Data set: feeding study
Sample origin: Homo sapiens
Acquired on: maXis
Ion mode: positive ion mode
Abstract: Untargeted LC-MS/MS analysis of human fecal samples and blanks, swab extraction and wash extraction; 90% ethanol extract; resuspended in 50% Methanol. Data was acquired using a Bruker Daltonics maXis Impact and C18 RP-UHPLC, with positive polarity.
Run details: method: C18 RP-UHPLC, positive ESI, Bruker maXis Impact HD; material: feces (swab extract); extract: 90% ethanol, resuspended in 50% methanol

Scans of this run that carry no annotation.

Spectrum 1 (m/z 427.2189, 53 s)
153.1003/7
163.0862/10
181.0973/6
190.0983/14
208.1095/27
209.1165/5
220.1108/10
232.1075/5
246.1245/38
248.1031/14
264.1359/22
266.1136/47
267.1161/6
292.1281/18
310.1398/100
311.1436/13
353.1838/9
427.2203/37

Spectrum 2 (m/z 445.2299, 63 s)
70.0670/12
114.0911/31
118.0856/12
165.0566/17
171.1139/47
181.1005/11
183.1118/24
199.1082/86
209.1257/12
216.1212/14
227.1032/56
229.1162/30
245.1136/13
247.1261/10
257.0900/100
258.0880/10
323.1594/30
344.1815/43

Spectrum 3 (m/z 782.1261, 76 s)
144.0809/100
145.0838/12
161.1075/16
162.1118/6
622.0325/25

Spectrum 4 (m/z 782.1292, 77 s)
144.0807/100
145.0838/12
161.1084/13
622.0280/16

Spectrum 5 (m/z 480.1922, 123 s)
110.0716/47
177.0768/12
184.0400/6
215.1391/10
223.1549/11
241.1057/7
242.0708/7
251.1577/8
259.1192/8
269.1009/15
269.1602/35
303.0925/45
321.1038/100
322.1046/16
331.0836/17
349.0976/12
463.1915/7
480.1930/25

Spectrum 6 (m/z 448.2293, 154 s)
70.0665/6
86.0938/5
116.0699/5
148.0617/12
174.0732/11
192.0869/100
193.0865/7
201.0430/6
218.1413/11
232.1149/5
265.1052/5
285.0858/6
305.1711/24

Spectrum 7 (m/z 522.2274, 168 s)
147.0444/38
155.1177/14
172.1427/6
176.1078/17
204.1012/14
206.1179/68
207.1209/9
223.1447/9
274.1903/8
277.1912/36
278.1965/11
294.2163/96
295.2195/13
303.1713/18
320.1965/18
423.2261/7
440.2538/100
441.2590/22

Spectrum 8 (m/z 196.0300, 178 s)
83.9904/5
107.0496/15
135.0427/10
153.0118/100
181.0069/65
182.0085/6

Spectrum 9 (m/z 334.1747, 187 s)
110.0717/6
123.0687/10
135.0551/34
136.0763/6
137.0843/4
138.0918/15
139.0754/5
152.0706/21
166.0864/6
168.0486/4
198.0583/100
199.0606/9
200.0541/5
299.1260/12
332.1060/9

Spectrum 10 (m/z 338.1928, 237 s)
89.0599/11
124.0760/11
133.0858/5
136.0755/36
161.0645/6
163.0266/5
164.0704/100
165.0742/11
182.0812/15
189.0434/10
196.0864/5
207.0539/9
233.0692/18
251.0798/12
277.0955/17
293.1419/5
315.1572/6
321.1208/5

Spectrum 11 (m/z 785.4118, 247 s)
120.0807/1
133.0863/1
182.0822/1
213.1259/1
785.4112/100

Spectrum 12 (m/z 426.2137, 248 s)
89.0598/5
99.0439/5
133.0856/4
205.0947/2
233.0689/4
277.0948/2
303.1402/3
305.1549/3
331.1714/4
347.1655/5
349.1832/5
375.1982/4
391.1925/6
393.2078/5
419.2218/3
423.2044/9
423.7068/8
426.2130/100

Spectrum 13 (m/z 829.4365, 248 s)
133.0861/1
829.4370/100

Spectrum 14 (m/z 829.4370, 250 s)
89.0594/1
133.0844/2
177.1107/1
213.1231/1
829.4368/100

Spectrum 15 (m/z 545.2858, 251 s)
89.0597/8
111.0436/2
133.0856/8
173.0781/2
177.1107/2
217.1039/4
261.1306/4
305.1559/3
349.1825/5
393.2081/5
437.2346/4
520.2601/3
520.7636/2
542.2746/36
542.7763/25
543.2774/11
543.7780/3
545.2831/100

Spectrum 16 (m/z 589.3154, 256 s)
89.0596/6
111.0433/2
133.0856/7
155.0695/1
177.1121/2
217.1037/2
261.1299/3
305.1552/3
349.1823/3
393.2084/3
437.2339/4
481.2600/2
564.2885/2
586.3005/29
586.8022/17
587.3028/9
587.8060/2
589.3090/100

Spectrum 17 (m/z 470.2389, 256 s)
89.0595/6
133.0863/5
156.0773/4
167.0850/4
177.1111/4
180.1013/4
233.0732/3
309.0856/5
328.1285/3
347.1649/3
375.1921/3
391.1938/3
393.2090/4
435.2152/6
467.2288/11
467.7324/7
468.2998/3
470.2386/100

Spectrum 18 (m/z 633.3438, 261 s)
89.0598/5
133.0853/8
177.1111/3
217.1035/2
261.1294/2
305.1559/2
343.1639/3
344.1701/2
349.1817/2
393.2075/3
437.2343/3
481.2600/3
608.3145/2
630.3257/25
630.8276/16
631.3287/7
631.8298/2
633.3345/100

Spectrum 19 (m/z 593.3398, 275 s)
343.1635/100
344.1669/21
466.2310/9
467.2372/8
591.3137/16

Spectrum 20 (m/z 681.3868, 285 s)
87.0426/10
89.0587/44
102.0674/8
124.0780/23
131.0672/10
133.0842/100
144.0751/20
166.0873/14
177.1102/36
180.0999/15
221.1347/18
267.1145/7
327.1677/10
525.2811/7
677.8604/10
678.3523/30
678.8570/11
679.3470/22

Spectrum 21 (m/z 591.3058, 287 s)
299.1695/100
300.1732/22
343.1586/80
344.1630/26
345.1678/5
423.2415/5
464.2083/8
465.2155/6
466.2234/12
467.2309/10
468.2379/4
591.3052/31

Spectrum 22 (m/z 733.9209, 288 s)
80.0536/9
87.0431/11
89.0582/58
102.0660/18
124.0783/25
131.0683/7
133.0835/100
144.0733/9
155.0963/13
166.0862/13
177.1088/46
180.0986/10
221.1351/12
250.1029/17
303.1647/9
321.1016/14
343.1580/14
591.3076/9

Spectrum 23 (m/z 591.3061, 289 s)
299.1698/100
300.1737/22
343.1589/54
344.1641/19
423.2432/4
466.2244/15
467.2303/10
591.3063/26

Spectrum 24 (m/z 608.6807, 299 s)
73.0267/10
80.0524/10
87.0419/11
89.0571/51
102.0641/22
124.0753/22
133.0814/69
144.0717/6
146.0889/10
155.0941/6
177.1065/27
180.0958/100
181.0990/12
182.0753/7
221.1311/6
303.1596/46
304.1644/8
484.2271/10

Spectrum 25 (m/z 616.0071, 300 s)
73.0269/8
80.0518/10
87.0416/14
89.0569/67
102.0642/22
103.0356/10
124.0765/37
133.0815/100
144.0719/21
146.0885/13
155.0933/9
166.0845/16
177.1062/61
188.0969/8
221.1305/12
613.3206/8
613.9815/10
614.3159/9

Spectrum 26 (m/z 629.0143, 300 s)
73.0269/7
80.0521/10
87.0420/11
89.0570/69
102.0643/23
124.0763/27
131.0654/7
133.0813/100
134.0852/8
144.0717/27
146.0889/13
155.0934/7
166.0843/19
177.1062/58
188.0963/9
221.1310/15
329.1363/11
531.3735/14

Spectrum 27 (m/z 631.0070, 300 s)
73.0267/8
80.0520/8
87.0416/10
89.0571/67
102.0645/20
124.0767/23
131.0656/7
133.0813/100
144.0723/28
146.0888/14
166.0840/19
177.1061/53
188.0965/10
221.1312/14
329.1361/24
531.3723/16
628.9914/8
630.9979/51

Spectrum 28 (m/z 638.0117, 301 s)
73.0249/13
80.0504/12
87.0393/15
89.0547/68
102.0617/31
124.0732/33
131.0623/7
133.0779/100
134.0812/7
144.0681/9
146.0846/12
155.0895/11
166.0798/7
177.1014/43
180.0910/12
188.0913/6
221.1245/10
303.1515/5

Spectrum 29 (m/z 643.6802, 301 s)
73.0244/7
80.0504/7
87.0391/10
89.0547/64
102.0615/23
124.0732/25
131.0626/7
133.0777/100
134.0813/7
144.0679/26
146.0851/12
155.0897/9
166.0793/17
168.0960/6
177.1013/59
188.0913/12
210.1024/7
221.1243/16

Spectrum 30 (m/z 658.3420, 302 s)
87.0396/8
89.0546/57
102.0619/15
124.0732/18
131.0627/7
133.0780/100
134.0816/6
144.0683/44
146.0844/9
155.0896/9
166.0797/34
177.1009/61
188.0914/17
210.1034/11
221.1241/20
232.1144/8
393.1836/6

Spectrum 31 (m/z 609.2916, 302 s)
124.0689/6
164.0606/5
180.0911/100
181.0944/12
182.0698/8
287.1215/5
303.1516/35
304.1548/7
317.1308/4
484.2146/15
485.2170/5

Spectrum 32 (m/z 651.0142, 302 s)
73.0248/11
80.0502/10
87.0391/11
89.0548/63
102.0615/27
124.0729/28
131.0621/7
133.0778/100
134.0814/7
144.0679/11
146.0850/11
155.0897/11
166.0799/11
175.0854/4
177.1014/44
188.0915/5
221.1243/8

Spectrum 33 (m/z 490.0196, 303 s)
73.0248/26
80.0507/16
87.0393/13
89.0547/60
102.0617/29
124.0731/19
131.0590/5
133.0781/77
134.0820/5
146.0851/8
170.0502/100
171.0532/16
177.1015/25
180.0913/7
209.0646/4
221.1248/6
261.0959/8
315.1516/5

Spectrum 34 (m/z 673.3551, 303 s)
73.0250/6
87.0396/11
89.0549/58
102.0619/15
124.0733/19
131.0627/6
133.0782/100
134.0810/8
144.0687/28
146.0851/12
155.0904/9
166.0805/24
177.1018/53
188.0921/13
210.1043/7
221.1250/15
437.2087/6
481.2348/6

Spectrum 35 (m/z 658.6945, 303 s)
73.0250/6
80.0503/8
87.0397/13
89.0549/61
102.0619/19
103.0337/9
124.0733/21
131.0617/7
133.0782/100
144.0684/25
146.0853/14
155.0903/13
166.0803/18
175.0865/7
177.1024/45
180.0909/7
188.0918/7
221.1252/14

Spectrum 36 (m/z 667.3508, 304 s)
73.0249/12
80.0506/11
87.0392/14
89.0549/62
102.0619/28
117.0835/5
124.0732/28
131.0623/7
133.0783/100
134.0814/6
144.0688/11
146.0856/15
155.0900/12
166.0803/8
175.0851/5
177.1015/41
188.0922/5
221.1256/8

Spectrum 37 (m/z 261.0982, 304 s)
79.0507/4
106.0661/4
123.0760/5
147.0866/4
148.0683/12
157.0096/6
162.0833/11
166.0788/15
185.0089/4
188.0851/5
189.0920/9
203.1471/7
207.1039/23
220.1967/6
231.1398/7
232.1394/5
259.1040/10
261.0984/100

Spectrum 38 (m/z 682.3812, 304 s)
73.0258/8
80.0518/8
87.0411/10
89.0564/59
102.0636/30
124.0754/29
131.0643/8
133.0805/100
134.0839/7
144.0708/15
146.0876/15
155.0923/11
166.0831/12
177.1048/48
188.0959/5
192.0926/5
221.1286/11
679.6795/5

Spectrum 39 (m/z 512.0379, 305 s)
73.0262/38
80.0514/16
87.0408/19
89.0563/95
90.0598/5
102.0636/35
111.0683/6
124.0757/30
131.0644/8
133.0804/100
134.0843/7
144.0699/9
146.0876/13
155.0919/7
168.0993/5
177.1046/43
221.1289/8
261.0998/6

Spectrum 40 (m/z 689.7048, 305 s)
73.0257/6
87.0406/12
89.0564/57
102.0634/20
124.0753/19
133.0804/100
144.0706/32
146.0876/16
155.0922/12
166.0827/23
177.1048/58
178.1084/6
188.0941/12
210.1072/6
221.1293/12
687.3478/10
687.6818/8
688.0195/6

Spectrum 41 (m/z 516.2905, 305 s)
73.0260/28
80.0520/15
87.0406/14
89.0562/86
102.0635/37
124.0757/27
133.0802/100
144.0715/11
146.0877/14
177.1049/39
184.0682/12
189.0938/23
207.1048/10
231.1030/16
249.1127/52
261.0969/15
337.1410/42
393.1916/9

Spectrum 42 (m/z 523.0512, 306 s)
73.0268/27
80.0528/14
87.0423/14
89.0574/75
102.0647/28
124.0765/23
133.0820/73
146.0900/9
166.0828/6
177.1068/24
189.0963/34
207.1065/12
231.1055/31
249.1156/100
250.1189/13
337.1447/70
338.1477/13
396.1794/7

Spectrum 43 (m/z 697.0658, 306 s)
73.0271/10
80.0527/10
87.0415/11
89.0575/53
102.0647/22
124.0770/29
131.0657/6
133.0819/100
134.0859/5
144.0724/11
146.0892/14
155.0938/8
166.0841/11
175.0912/5
177.1065/46
188.0968/6
221.1320/9
694.3578/5

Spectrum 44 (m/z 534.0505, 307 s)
73.0267/28
80.0527/17
87.0419/17
89.0573/85
90.0611/5
102.0648/39
117.0878/4
124.0771/33
131.0661/7
133.0818/100
134.0855/6
144.0723/8
146.0894/14
155.0941/6
166.0849/4
175.0899/4
177.1063/37
221.1306/7

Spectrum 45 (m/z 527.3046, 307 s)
73.0270/21
80.0531/15
87.0418/19
89.0574/91
102.0651/35
124.0772/33
133.0820/100
134.0852/9
144.0707/12
146.0894/13
166.0857/9
177.1069/51
189.0959/10
221.1309/13
231.1060/12
393.1986/12
437.2207/9
525.2708/10

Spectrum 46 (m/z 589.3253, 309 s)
89.0635/8
133.0912/14
144.0826/7
177.1187/9
299.1508/16
333.1971/7
346.2053/15
348.2205/25
392.2122/14
405.2208/8
406.2280/22
421.2518/21
447.2324/7
464.2357/100
465.2422/85
466.2498/62
467.2538/14
589.3286/26

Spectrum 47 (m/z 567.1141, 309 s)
73.0319/21
80.0581/17
87.0478/15
89.0637/81
102.0718/34
117.0955/5
124.0856/34
131.0752/7
133.0910/100
134.0945/7
144.0824/10
146.0990/14
155.1051/8
166.0959/7
177.1188/41
221.1468/7

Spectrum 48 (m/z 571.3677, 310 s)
73.0317/16
80.0582/12
87.0482/11
89.0634/78
102.0716/28
124.0856/35
133.0910/100
144.0825/17
146.0991/14
155.1046/7
166.0956/14
177.1189/49
221.1471/11
393.2241/6
437.2513/6
481.2800/7
525.3096/7
569.3373/7

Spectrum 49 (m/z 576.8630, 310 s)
73.0319/22
80.0581/17
87.0478/15
89.0636/81
102.0716/37
111.0773/6
117.0954/4
124.0854/34
131.0749/6
133.0910/100
134.0947/6
144.0820/12
146.0993/14
155.1047/7
166.0960/8
177.1187/43
221.1466/7

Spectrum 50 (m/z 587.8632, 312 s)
73.0308/18
80.0568/15
87.0465/14
89.0623/77
102.0704/37
124.0834/34
133.0894/100
144.0801/11
146.0974/13
177.1167/39
299.1467/8
343.1735/18
348.2147/13
406.2218/10
421.2462/10
464.2290/47
465.2353/40
466.2436/28

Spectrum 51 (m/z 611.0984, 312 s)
73.0267/17
80.0525/13
87.0418/14
89.0574/75
102.0647/30
117.0874/5
124.0767/34
131.0659/6
133.0819/100
134.0851/7
144.0725/13
146.0893/15
155.0942/9
166.0833/16
168.1008/6
177.1066/46
188.0970/6
221.1313/10

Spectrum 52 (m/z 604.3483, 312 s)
73.0267/12
80.0522/12
87.0423/13
89.0574/73
102.0645/35
124.0766/36
133.0819/100
144.0726/16
146.0894/18
148.0710/12
166.0818/51
177.1065/48
180.0962/18
221.1315/12
291.1622/11
299.1301/13
480.1985/18
587.2689/10

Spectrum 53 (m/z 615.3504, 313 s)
73.0270/12
80.0525/12
87.0419/13
89.0576/69
102.0647/28
124.0768/33
131.0660/7
133.0818/100
134.0851/6
144.0727/18
146.0892/17
155.0946/10
166.0850/12
168.1021/6
177.1066/50
188.0970/7
221.1316/13
481.2466/6

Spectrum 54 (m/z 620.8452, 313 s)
73.0267/15
80.0525/11
87.0418/13
89.0574/64
102.0647/29
124.0769/31
131.0661/6
133.0819/100
134.0854/5
144.0724/13
146.0894/15
155.0942/8
166.0848/9
168.1020/4
175.0912/5
177.1067/44
188.0975/6
221.1315/9

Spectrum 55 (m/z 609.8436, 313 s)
73.0269/17
80.0525/15
87.0419/17
89.0574/75
102.0646/34
124.0766/36
133.0819/100
144.0728/9
146.0894/14
148.0711/20
166.0815/73
168.0974/23
177.1067/42
180.0962/33
273.1519/10
291.1612/17
293.1766/11
303.1610/13

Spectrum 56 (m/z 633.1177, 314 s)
73.0276/14
80.0533/11
87.0426/15
89.0582/67
102.0656/31
117.0887/5
124.0780/32
131.0672/6
133.0831/100
134.0866/7
144.0739/11
146.0907/16
155.0959/10
166.0866/9
175.0922/5
177.1084/45
188.0993/5
221.1337/11

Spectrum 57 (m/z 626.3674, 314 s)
73.0276/12
80.0533/14
87.0426/14
89.0582/65
102.0655/32
124.0782/31
131.0672/7
133.0832/100
134.0867/7
144.0737/19
146.0904/18
155.0958/8
166.0860/14
168.1034/7
177.1080/52
188.0988/7
221.1336/14
468.2018/7

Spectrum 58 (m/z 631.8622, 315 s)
73.0274/16
80.0534/14
87.0425/16
89.0582/74
102.0656/34
117.0887/5
124.0780/33
131.0669/7
133.0831/100
134.0863/7
144.0739/11
146.0908/16
155.0957/10
166.0867/7
168.1034/6
177.1084/44
221.1334/9
313.1461/4

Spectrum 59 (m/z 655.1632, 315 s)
73.0312/14
80.0573/13
87.0470/14
89.0627/67
102.0707/30
117.0945/5
124.0842/33
131.0740/7
133.0897/100
134.0934/7
144.0809/12
146.0978/15
155.1032/10
166.0948/9
168.1117/5
177.1172/45
188.1083/5
221.1445/10

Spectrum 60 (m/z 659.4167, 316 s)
73.0311/11
80.0575/11
87.0470/14
89.0627/67
102.0707/29
124.0842/30
131.0742/7
133.0897/100
134.0931/7
144.0809/19
146.0979/18
155.1035/9
166.0945/16
168.1119/7
175.1006/6
177.1172/52
188.1080/9
221.1446/13
